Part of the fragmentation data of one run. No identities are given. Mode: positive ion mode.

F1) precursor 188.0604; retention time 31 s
119.9754,"19"
120.9510,"24"
127.9265,"23"
128.9822,"20"
136.9518,"22"
137.9595,"41"
140.9613,"23"
146.9568,"18"
155.1086,"20"
161.0166,"16"
163.9404,"100"
188.0643,"36"

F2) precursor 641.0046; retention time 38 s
229.8894,"49"
307.8059,"49"
387.7636,"55"
560.7245,"36"
561.9965,"47"
569.7770,"38"
578.6721,"51"
583.0350,"38"
593.2139,"43"
602.0139,"72"
603.0175,"43"
621.8574,"36"
622.0334,"49"
623.0173,"47"
636.0543,"34"
641.0131,"100"

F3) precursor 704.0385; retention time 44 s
243.9314,"5"
299.9399,"4"
431.9792,"5"
434.9706,"6"
460.8124,"6"
488.7937,"5"
523.1061,"7"
565.6661,"11"
567.2119,"4"
601.9601,"5"
602.0381,"6"
622.9425,"5"
643.9205,"9"
644.0105,"100"
645.0090,"12"
663.9949,"5"
686.8099,"4"

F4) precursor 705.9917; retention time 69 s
83.0136,"9"
250.9079,"4"
259.9994,"9"
298.1433,"11"
310.0115,"7"
330.2469,"6"
415.9897,"6"
448.7993,"6"
455.9792,"4"
505.1536,"4"
602.0189,"7"
618.7964,"5"
622.0363,"6"
627.8975,"8"
638.9473,"5"
643.8994,"6"
644.0115,"100"
645.0200,"22"
648.0479,"5"
652.7973,"5"
658.7391,"6"
677.9912,"6"
685.9871,"5"
686.4696,"6"
703.9955,"5"
705.9838,"27"

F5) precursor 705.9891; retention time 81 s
241.0065,"11"
290.9248,"12"
310.9995,"10"
317.2082,"9"
368.9750,"11"
372.9895,"9"
395.9995,"8"
455.9293,"7"
498.0578,"14"
538.0145,"6"
540.0065,"11"
549.9530,"12"
562.9255,"12"
602.0031,"10"
604.0256,"6"
610.6395,"6"
617.9749,"7"
621.8690,"7"
622.0786,"7"
637.9877,"7"
643.0804,"9"
643.8609,"11"
644.0165,"100"
645.0169,"18"
646.0072,"7"
649.8877,"7"
658.1304,"10"
664.9064,"6"

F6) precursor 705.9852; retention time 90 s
287.9362,"8"
331.9477,"8"
360.9035,"10"
478.0095,"12"
538.0116,"7"
558.6864,"5"
573.0736,"6"
574.9623,"6"
582.0156,"13"
592.8160,"7"
602.0098,"16"
622.0289,"13"
634.2183,"9"
635.9343,"8"
644.0123,"100"
645.0108,"19"
645.2205,"10"
677.9877,"7"
686.9782,"16"
690.9975,"5"
705.9763,"39"

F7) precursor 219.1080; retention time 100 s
81.0661,"23"
143.9965,"23"
154.9354,"30"
166.9989,"19"
168.9627,"17"
170.9410,"18"
195.0138,"20"
195.9458,"24"
196.9546,"46"
201.1458,"19"
201.1885,"18"
217.1075,"100"

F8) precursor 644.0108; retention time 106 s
259.9911,"3"
318.8911,"2"
363.8018,"3"
397.9743,"2"
454.8269,"3"
511.9001,"3"
525.1881,"4"
537.0818,"3"
538.0126,"3"
542.0956,"3"
581.7312,"4"
582.7491,"2"
599.1713,"3"
602.0273,"13"
621.9800,"2"
641.0016,"12"
641.5125,"5"
641.9957,"3"
644.0099,"100"

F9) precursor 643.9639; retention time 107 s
244.8418,"27"
285.9488,"18"
407.9765,"22"
435.8665,"16"
459.1915,"19"
484.8251,"18"
520.9177,"28"
562.0083,"27"
602.0118,"43"
615.9775,"16"
618.9925,"23"
639.9656,"14"
641.0002,"100"
641.9960,"23"

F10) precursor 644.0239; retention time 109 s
271.9323,"27"
317.9622,"19"
357.1440,"17"
370.9476,"22"
385.9824,"16"
393.8897,"25"
407.8926,"21"
410.9713,"22"
434.7310,"20"
457.0300,"22"
468.9567,"18"
475.2097,"26"
520.8651,"24"
522.0068,"16"
553.0151,"18"
553.9247,"41"
558.7197,"16"
579.0786,"16"
582.0063,"16"
600.2223,"19"
602.0220,"25"
606.0596,"17"
617.9681,"17"
622.0048,"16"
637.9633,"19"
641.0052,"100"
641.0882,"18"
642.0041,"18"

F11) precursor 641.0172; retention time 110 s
265.9430,"50"
281.1182,"71"
347.8242,"45"
371.9836,"64"
374.9698,"50"
461.1901,"38"
497.9298,"71"
515.8002,"45"
540.0138,"45"
540.8934,"38"
541.9913,"93"
577.9696,"38"
598.0532,"50"
599.0854,"76"
602.0190,"100"
611.9227,"64"

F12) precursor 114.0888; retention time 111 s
90.9466,"26"
108.9606,"7"
114.0907,"100"

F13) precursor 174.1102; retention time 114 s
90.9028,"4"
100.0748,"100"
110.9115,"5"
114.0813,"5"
118.0847,"4"
134.9976,"8"
156.0967,"10"
174.1130,"19"

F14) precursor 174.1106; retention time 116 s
93.0696,"3"
99.0013,"3"
100.0505,"3"
100.0739,"100"
101.0572,"2"
101.0797,"3"
102.9700,"2"
128.9838,"3"
145.9991,"2"
149.9372,"2"
167.9689,"2"
174.1103,"18"

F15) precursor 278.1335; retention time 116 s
129.1230,"12"
167.9357,"7"
173.0928,"11"
186.9680,"8"
207.0531,"7"
213.9201,"13"
238.8591,"11"
254.9414,"9"
259.1112,"100"
260.1093,"13"
261.1881,"8"
276.0397,"17"
278.1318,"32"

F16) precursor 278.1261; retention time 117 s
143.1178,"15"
176.0666,"20"
198.9530,"15"
216.9423,"13"
217.9751,"25"
233.0387,"12"
237.1399,"10"
242.8371,"13"
254.0087,"11"
257.9016,"14"
259.1129,"100"
260.1235,"27"
278.1282,"55"

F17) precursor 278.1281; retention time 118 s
158.0461,"17"
170.9451,"10"
199.0575,"14"
213.9194,"19"
218.9931,"12"
236.8750,"14"
239.1268,"16"
258.9367,"15"
259.1102,"100"
260.1101,"18"
276.1168,"12"
278.1280,"81"

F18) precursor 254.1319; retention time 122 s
87.0389,"10"
89.0585,"33"
90.0611,"12"
103.0368,"30"
121.0842,"14"
133.0854,"39"
133.1358,"4"
147.0574,"8"
151.0959,"6"
177.1103,"11"
191.0890,"5"
195.1176,"5"
207.1235,"27"
208.1235,"8"
213.9229,"7"
234.9521,"4"
236.1173,"4"
237.0413,"4"
239.1469,"100"
250.9529,"6"

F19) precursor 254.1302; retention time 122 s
87.0447,"3"
89.0584,"50"
90.0609,"3"
103.0373,"48"
104.0425,"3"
119.0576,"2"
119.0722,"4"
121.0850,"23"
131.0675,"6"
132.0736,"6"
133.0847,"53"
134.0864,"4"
147.0642,"12"
153.0941,"5"
172.0786,"3"
175.0991,"3"
177.0797,"3"
177.1158,"5"
206.9276,"3"
207.1227,"20"
208.1263,"3"
209.1059,"3"
233.0494,"5"
235.1156,"18"
237.0502,"3"
239.1082,"3"
239.1466,"100"
254.1315,"5"

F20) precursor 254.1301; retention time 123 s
87.0436,"6"
89.0578,"38"
90.0471,"2"
103.0373,"60"
103.0715,"2"
119.0666,"3"
121.0563,"2"
121.0843,"21"
122.0873,"2"
131.0714,"13"
133.0840,"39"
147.0622,"2"
151.0922,"6"
163.0968,"10"
165.0725,"2"
177.0926,"2"
177.1117,"8"
191.0847,"2"
195.1182,"3"
207.1194,"29"
235.1161,"8"
239.0780,"2"
239.1479,"100"
241.9703,"2"

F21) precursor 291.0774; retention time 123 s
144.0448,"4"
151.0296,"7"
169.9712,"7"
179.0005,"5"
195.0564,"4"
221.0703,"5"
231.0818,"10"
232.0928,"10"
282.8836,"5"
289.0869,"100"
291.0812,"79"

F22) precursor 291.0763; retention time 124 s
85.0989,"4"
151.0308,"8"
176.9829,"7"
177.0428,"5"
189.0798,"4"
221.0746,"4"
227.0990,"5"
230.8987,"5"
231.0649,"4"
234.0939,"7"
245.1315,"5"
249.0433,"3"
250.0104,"6"
265.0939,"7"
272.1742,"6"
289.0564,"9"
289.0876,"100"

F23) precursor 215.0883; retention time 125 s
178.0524,"6"
189.0426,"7"
199.0581,"5"
211.9883,"5"
215.0882,"100"

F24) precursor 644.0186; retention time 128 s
168.0004,"6"
220.8114,"6"
261.8791,"5"
326.1571,"5"
342.1983,"7"
375.9762,"7"
376.9369,"5"
381.8371,"6"
391.8602,"5"
494.8611,"8"
496.9807,"6"
500.7598,"6"
524.8126,"6"
541.0832,"8"
542.0058,"6"
552.1064,"8"
560.0300,"5"
560.8891,"4"
570.9164,"8"
578.0193,"5"
581.0695,"6"
602.0265,"16"
607.1788,"6"
619.9451,"7"
640.9929,"25"
641.3325,"9"
641.9866,"10"
644.0090,"100"

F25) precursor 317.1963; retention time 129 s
87.0449,"100"
88.0469,"11"
89.0542,"7"
115.1077,"7"
131.0668,"7"
131.9498,"9"
175.0953,"38"
176.1013,"6"
219.1178,"6"
220.1249,"6"
220.9153,"11"
263.1176,"6"
263.1450,"37"
281.1578,"4"
282.1271,"6"
295.8753,"4"

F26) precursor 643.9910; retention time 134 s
193.1247,"30"
253.0177,"34"
261.0818,"40"
276.0154,"47"
347.1687,"49"
353.1645,"27"
361.9495,"36"
365.0952,"22"
432.8478,"22"
450.0307,"27"
459.2720,"56"
486.8245,"25"
514.4731,"51"
520.9993,"23"
522.9944,"38"
540.0061,"22"
544.6201,"25"
594.9781,"29"
597.9659,"42"
600.7680,"26"
602.0226,"95"
619.0490,"31"
619.9166,"23"
621.9437,"22"
641.0046,"32"
641.1176,"29"
641.5031,"100"
641.9938,"30"

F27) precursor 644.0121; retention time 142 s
158.9925,"5"
222.9730,"4"
253.0332,"5"
292.9971,"4"
305.2243,"7"
351.1415,"4"
364.0621,"5"
380.1101,"5"
393.9754,"5"
403.1964,"4"
425.2580,"4"
441.2582,"4"
460.5602,"5"
461.0429,"8"
464.5035,"5"
467.1996,"5"
475.2012,"6"
492.9453,"6"
516.9018,"4"
520.0151,"6"
538.8622,"5"
559.6273,"5"
602.0252,"15"
625.1954,"5"
625.7071,"5"
641.0035,"18"
641.2520,"4"
644.0135,"100"

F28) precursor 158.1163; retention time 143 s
74.9311,"5"
97.0642,"5"
106.9884,"26"
116.9703,"6"
125.0014,"6"
128.9472,"14"
140.1045,"5"
153.0095,"10"
158.1166,"100"

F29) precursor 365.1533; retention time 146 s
178.0689,"8"
223.0183,"9"
233.0706,"13"
239.0246,"5"
250.0077,"8"
257.0717,"6"
258.0951,"6"
260.9158,"7"
308.1049,"9"
317.0722,"6"
329.0637,"10"
337.2059,"6"
339.2199,"5"
341.2298,"6"
347.1612,"10"
352.0475,"7"
363.1593,"100"
365.1539,"98"

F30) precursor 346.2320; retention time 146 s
89.0579,"44"
133.0844,"43"
134.0873,"5"
177.1104,"13"
178.1187,"2"
221.1366,"5"
239.1395,"2"
283.1766,"6"
327.1996,"100"
328.2031,"25"
329.2064,"4"
344.2235,"6"

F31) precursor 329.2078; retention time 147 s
89.0576,"88"
90.0624,"5"
107.0678,"4"
133.0630,"3"
133.0842,"100"
134.0871,"11"
177.1116,"28"
221.1392,"4"
222.1447,"3"
239.1453,"5"
240.1564,"3"
269.0688,"2"
283.1771,"7"
327.2002,"75"
329.2053,"4"

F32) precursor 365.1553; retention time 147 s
207.0539,"2"
254.8768,"2"
305.1567,"7"
361.9471,"2"
362.3046,"2"
363.1612,"100"
365.1556,"66"

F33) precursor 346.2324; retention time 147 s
89.0580,"42"
133.0844,"37"
134.0884,"6"
177.1096,"18"
178.1170,"2"
221.1361,"4"
222.1442,"2"
239.1462,"6"
283.1752,"2"
327.1998,"100"
328.2027,"32"
329.2063,"3"
344.2251,"7"

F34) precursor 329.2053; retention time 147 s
87.0446,"3"
89.0582,"100"
90.0615,"5"
107.0685,"2"
133.0844,"98"
134.0853,"8"
177.1103,"48"
178.1158,"4"
195.1209,"3"
221.1367,"11"
222.1413,"3"
239.1505,"6"
242.1597,"2"
283.1701,"13"
327.1327,"3"
327.1996,"89"
329.2011,"6"

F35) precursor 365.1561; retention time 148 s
305.1553,"10"
363.1615,"100"
365.1595,"11"

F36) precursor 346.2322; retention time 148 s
89.0579,"50"
90.0633,"2"
133.0842,"44"
134.0877,"3"
177.1108,"21"
178.1134,"4"
221.1367,"4"
239.1478,"5"
283.1743,"5"
327.1994,"100"
328.2022,"26"
329.2033,"5"
344.2280,"4"

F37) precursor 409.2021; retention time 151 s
95.0479,"20"
131.0268,"18"
215.2503,"14"
267.1000,"16"
283.7864,"20"
329.8755,"27"
347.1756,"20"
354.2073,"20"
356.0750,"18"
384.9101,"15"
389.1220,"22"
390.1943,"24"
391.1967,"100"
392.1977,"35"
407.2105,"28"

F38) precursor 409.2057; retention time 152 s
124.0734,"39"
140.0685,"28"
200.9892,"28"
207.0176,"26"
226.1450,"39"
271.9639,"38"
283.9220,"30"
362.0603,"24"
375.9787,"39"
391.1332,"50"
391.1919,"93"
397.9845,"25"
406.7309,"21"
407.1886,"100"

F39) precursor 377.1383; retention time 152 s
115.9559,"1"
177.8564,"2"
178.1607,"1"
178.8135,"2"
185.1125,"1"
186.9814,"2"
227.1919,"1"
261.1363,"2"
283.0935,"2"
319.1360,"14"
320.0631,"1"
320.1489,"2"
321.1349,"1"
347.1742,"1"
349.8396,"1"
351.1448,"1"
352.1895,"1"
355.2053,"1"
357.7776,"1"
358.1865,"1"
360.3981,"2"
372.8150,"2"
377.1405,"100"

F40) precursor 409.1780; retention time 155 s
91.0543,"3"
137.0524,"6"
146.0777,"5"
163.0164,"6"
207.0556,"3"
255.0220,"3"
268.1928,"4"
293.1626,"3"
295.1185,"3"
296.7129,"3"
305.1451,"3"
322.1413,"4"
325.1224,"3"
363.1703,"3"
371.1339,"4"
374.0007,"4"
376.8824,"3"
407.1861,"47"
409.1832,"100"

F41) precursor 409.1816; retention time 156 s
115.9601,"2"
133.0177,"1"
133.9697,"3"
163.0232,"2"
187.1461,"2"
192.1524,"2"
208.0548,"1"
213.0202,"1"
225.8328,"1"
230.7384,"1"
246.1548,"3"
247.1077,"2"
249.0413,"1"
251.0772,"2"
259.0025,"2"
262.9312,"1"
277.0846,"1"
293.0247,"2"
303.8045,"1"
323.2169,"1"
343.1420,"2"
349.9820,"2"
350.1856,"1"
405.0434,"3"
406.4222,"2"
406.7391,"1"
407.1906,"32"
409.1820,"100"

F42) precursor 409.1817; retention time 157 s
349.1820,"12"
350.1853,"2"
407.1878,"100"
409.1832,"22"

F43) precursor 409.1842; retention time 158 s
349.1815,"11"
407.1879,"100"
409.1890,"8"

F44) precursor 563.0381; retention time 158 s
156.0100,"3"
223.7464,"2"
271.0341,"7"
293.0122,"100"
294.0156,"17"
295.0083,"15"
311.0213,"2"
350.8813,"2"
481.2624,"14"
502.1406,"2"

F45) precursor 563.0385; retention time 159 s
81.0277,"3"
89.0549,"3"
158.0066,"3"
179.9664,"3"
180.0142,"2"
193.2055,"4"
222.0757,"2"
257.1433,"2"
265.0883,"2"
293.0116,"100"
294.0130,"5"
295.0042,"10"
311.0261,"9"
363.0089,"2"
425.0213,"2"
481.2590,"15"
482.2595,"3"
534.1296,"2"

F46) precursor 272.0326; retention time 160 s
92.0477,"20"
108.0430,"20"
116.0246,"4"
156.0095,"100"
157.0130,"9"
158.0079,"5"
272.0327,"5"

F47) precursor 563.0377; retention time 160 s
165.8906,"4"
173.0778,"3"
179.0493,"4"
189.0949,"5"
259.0223,"5"
260.9297,"3"
291.1343,"4"
293.0132,"100"
294.0145,"20"
295.0012,"13"
311.0242,"11"
355.9606,"4"
370.1352,"3"
425.1120,"5"
428.8845,"4"
436.9515,"3"
446.7264,"5"
450.1615,"4"
460.9550,"5"
470.1667,"3"
471.0663,"4"
476.9958,"4"
481.2659,"23"
481.6857,"4"
499.8702,"4"
501.1171,"3"
503.1368,"4"
560.2143,"5"

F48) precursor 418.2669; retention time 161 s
87.0408,"19"
89.0592,"10"
103.0371,"95"
103.0741,"29"
121.0461,"10"
133.0562,"11"
133.0827,"25"
134.0779,"11"
141.0247,"11"
147.0685,"19"
191.0898,"10"
192.0897,"17"
221.1397,"12"
235.1180,"47"
258.9138,"11"
265.1679,"16"
279.1399,"14"
297.1585,"15"
323.1752,"17"
353.1776,"60"
354.1824,"28"
363.1650,"85"
364.1699,"12"
388.0365,"13"
399.1853,"100"
400.1953,"37"
400.9959,"16"
416.2104,"72"

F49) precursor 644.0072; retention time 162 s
129.0656,"9"
135.0892,"8"
148.9973,"7"
151.0344,"8"
151.1929,"12"
237.0959,"9"
311.0164,"8"
364.1171,"8"
382.9017,"9"
430.7000,"13"
448.9969,"7"
452.5347,"8"
477.2296,"9"
525.6734,"8"
530.7114,"7"
542.9916,"7"
561.1507,"7"
561.7395,"11"
572.6104,"6"
582.0249,"8"
584.2059,"12"
585.1024,"6"
626.2961,"8"
641.0234,"15"
641.2435,"12"
642.2195,"9"
642.2749,"7"
644.0081,"100"

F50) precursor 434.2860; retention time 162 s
89.0580,"38"
90.0616,"3"
131.0678,"2"
133.0842,"46"
134.0887,"3"
177.1106,"21"
221.1348,"5"
265.1602,"2"
283.1742,"3"
327.1992,"2"
371.2218,"2"
415.1783,"2"
415.2531,"100"
416.2569,"20"
417.2590,"4"
432.2805,"32"

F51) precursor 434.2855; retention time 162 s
89.0583,"35"
90.0605,"2"
133.0839,"37"
134.0871,"3"
177.1100,"19"
178.1128,"2"
221.1373,"7"
265.1632,"2"
327.1993,"4"
371.2256,"3"
415.2525,"100"
416.2555,"24"
417.2585,"6"
432.2791,"34"
434.2854,"2"

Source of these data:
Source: Homo sapiens
Instrument: maXis impact HD
Study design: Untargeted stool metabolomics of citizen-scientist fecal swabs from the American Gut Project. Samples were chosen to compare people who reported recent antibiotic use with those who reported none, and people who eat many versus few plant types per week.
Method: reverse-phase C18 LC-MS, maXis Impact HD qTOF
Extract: 90% ethanol-water
Material: stool (fecal swab)
Title: American Gut Phase 1 - Metabolomics
Tags: human, stool, fecal, metabolome
